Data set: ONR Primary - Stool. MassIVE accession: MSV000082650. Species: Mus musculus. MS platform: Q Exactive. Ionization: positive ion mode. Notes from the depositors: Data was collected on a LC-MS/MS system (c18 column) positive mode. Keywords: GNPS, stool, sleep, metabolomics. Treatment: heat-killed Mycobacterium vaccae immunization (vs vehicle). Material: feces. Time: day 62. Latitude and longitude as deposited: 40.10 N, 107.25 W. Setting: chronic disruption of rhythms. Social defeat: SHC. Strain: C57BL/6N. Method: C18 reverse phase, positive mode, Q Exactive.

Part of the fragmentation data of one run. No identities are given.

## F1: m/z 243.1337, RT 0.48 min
#m/z	INTENSITY
70.0654	51
72.0810	7
82.0654	7
83.0605	9
84.0445	27
84.0809	100
86.0964	78
100.0757	17
102.0551	6
110.0713	8
116.0705	8
129.1020	18
130.0501	9
147.0765	8
147.1127	7
156.1018	41
179.1174	9
183.1121	7
197.1270	31
207.1133	8
225.1242	8
243.1320	77

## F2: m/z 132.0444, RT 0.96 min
#m/z	INTENSITY
72.9374	100
86.0601	4
86.0965	70
90.9033	12
90.9477	42
108.9585	5
113.9637	50
117.0571	4
132.0444	19

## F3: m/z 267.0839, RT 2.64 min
#m/z	INTENSITY
70.0653	8
84.0809	9
86.9425	5
147.8095	6
223.0937	12
249.7787	6
267.0835	100

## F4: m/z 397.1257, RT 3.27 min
#m/z	INTENSITY
64.9092	3
86.0967	4
162.8739	3
303.2127	4
397.1262	100

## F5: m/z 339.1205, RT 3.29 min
#m/z	INTENSITY
170.9165	7
289.8450	8
339.1182	100

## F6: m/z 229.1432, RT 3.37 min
#m/z	INTENSITY
70.0654	100
86.0967	5
135.0444	4
149.0600	9

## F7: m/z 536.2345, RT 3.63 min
#m/z	INTENSITY
54.0535	4
86.0967	12
153.8084	5
313.7337	6
500.2155	10
503.3336	5
518.2256	8
536.2346	100

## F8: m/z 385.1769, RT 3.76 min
#m/z	INTENSITY
70.9415	3
117.9826	2
140.1640	2
150.0659	2
210.0007	3
255.1141	12
311.1018	3
385.1768	100

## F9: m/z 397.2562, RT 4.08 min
#m/z	INTENSITY
59.0032	5
86.0967	5
131.1072	5
180.0657	5
231.9147	6
379.2482	13
397.2560	100

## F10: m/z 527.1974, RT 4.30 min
#m/z	INTENSITY
91.9136	11
315.0496	8
331.0808	69
393.2093	38
411.2210	100
412.2248	12
429.2297	63
447.2421	53
491.1794	8
500.4424	6
509.1864	9
527.1993	33

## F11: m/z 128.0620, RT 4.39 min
#m/z	INTENSITY
55.9349	28
59.9304	6
82.0653	9
88.9684	7
102.9612	7
128.0621	100

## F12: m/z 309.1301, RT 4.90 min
#m/z	INTENSITY
70.0760	5
81.0702	11
83.0853	7
91.0544	5
93.0699	9
113.0595	6
309.1314	100
